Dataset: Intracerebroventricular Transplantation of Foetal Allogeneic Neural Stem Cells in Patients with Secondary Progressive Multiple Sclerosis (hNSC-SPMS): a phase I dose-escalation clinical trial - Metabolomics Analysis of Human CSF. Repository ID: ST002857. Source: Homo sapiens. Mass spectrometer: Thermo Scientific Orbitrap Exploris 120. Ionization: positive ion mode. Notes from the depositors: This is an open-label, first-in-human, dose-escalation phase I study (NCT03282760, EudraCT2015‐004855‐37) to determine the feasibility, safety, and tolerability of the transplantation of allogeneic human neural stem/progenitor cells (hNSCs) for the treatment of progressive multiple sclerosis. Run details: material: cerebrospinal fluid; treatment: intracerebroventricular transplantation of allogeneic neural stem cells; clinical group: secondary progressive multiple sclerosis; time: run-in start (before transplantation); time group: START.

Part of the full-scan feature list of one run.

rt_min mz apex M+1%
2.35 320.2561 4.7e5 16
2.35 113.0711 4.1e5 -
2.35 280.2635 3.6e5 20
2.35 124.0871 2.9e5 -
2.35 431.2980 1.0e5 -
2.35 717.1329 8.4e4 -
2.35 671.1266 5.6e4 47
2.35 385.2562 5.2e4 -
2.35 653.1245 4.9e4 -
2.36 209.1536 7.8e5 -
2.36 387.2718 2.9e5 20
2.36 80.0495 2.7e5 -
2.36 382.3164 6.6e4 -
2.36 918.1537 5.1e4 -
2.36 343.2456 7.9e5 18
2.36 243.1356 2.0e5 -
2.36 639.1060 1.4e5 45
2.36 338.2902 1.1e5 -
2.36 579.1055 8.4e4 52
2.37 249.1850 4.4e5 19
2.37 277.2374 3.8e5 -
2.37 294.2639 3.8e5 -
2.37 319.1880 1.1e5 -
2.37 420.8851 1.0e5 -
2.37 211.1094 9.9e4 -
2.37 709.0913 5.7e4 70
2.37 610.1845 1.4e5 47
2.37 330.1806 1.3e5 -
2.37 472.9022 1.1e5 -
2.37 431.9174 6.2e4 -
2.37 556.8601 6.1e4 -
2.37 312.2298 5.8e4 -
2.38 241.1775 9.4e5 -
2.38 235.1693 5.9e5 -
2.38 219.1955 1.8e5 -
2.38 540.8897 1.5e5 -
2.38 367.2455 1.1e5 -
2.38 335.2194 8.4e4 -
2.38 488.8726 7.8e4 -
2.38 325.2195 6.8e4 -
2.38 210.1852 6.8e4 -
2.38 487.0920 3.6e5 35
2.38 355.2844 2.7e5 -
2.38 381.2613 1.1e5 -
2.38 577.1058 6.5e4 52
2.38 407.1831 6.2e4 -
2.38 296.2585 5.3e5 19
2.38 931.2036 3.7e5 90
2.38 277.1800 9.6e4 -
2.38 206.1006 8.8e4 -
2.38 926.2476 8.5e4 -
2.38 928.2462 6.9e4 -
2.38 349.2350 5.3e4 -
2.39 637.1092 3.8e5 51
2.39 357.3000 3.5e5 20
2.39 339.2894 7.2e4 -
2.39 375.3106 6.3e4 -
2.39 601.2550 6.0e4 -
2.39 669.2428 4.9e4 -
2.39 465.2801 2.9e5 25
2.39 159.9689 5.2e4 -
2.40 369.2248 6.1e5 20
2.40 294.9390 5.5e5 -
2.40 298.0820 5.1e5 12
2.40 355.0700 5.1e5 -
2.40 417.3452 4.0e5 25
2.40 135.0030 3.9e5 -
2.40 443.0312 3.9e5 26
2.40 415.0870 3.5e5 19
2.40 388.2824 3.3e5 -
2.40 433.0757 2.7e5 -
2.40 270.9777 2.2e5 -
2.40 741.1958 2.1e5 -
2.40 742.1963 1.7e5 58
2.40 465.0133 1.5e5 22
2.40 547.0698 1.5e5 -
2.40 338.2303 1.4e5 -
2.40 427.0679 1.3e5 -
2.40 459.3559 1.3e5 20
2.40 140.0683 1.2e5 -
2.40 469.0524 1.1e5 -
2.40 396.0700 9.4e4 -
2.40 224.0671 7.5e4 -
2.40 357.0670 6.7e4 -
2.40 168.0550 6.1e4 -
2.40 683.0437 5.7e4 -
2.40 338.1088 5.6e4 -
2.40 474.9401 5.6e4 -
2.40 375.0949 5.5e4 -
2.40 431.1336 5.1e4 -
2.40 167.0554 7.2e5 -
2.40 149.0449 4.7e5 -
2.40 406.1386 4.2e5 26
2.40 190.0714 3.3e5 -
2.40 566.8889 2.7e5 13
2.40 224.0633 2.2e5 -
2.40 634.8764 2.0e5 10
2.40 702.8640 1.9e5 18
2.40 281.0510 1.7e5 -
2.40 313.2349 1.5e5 -
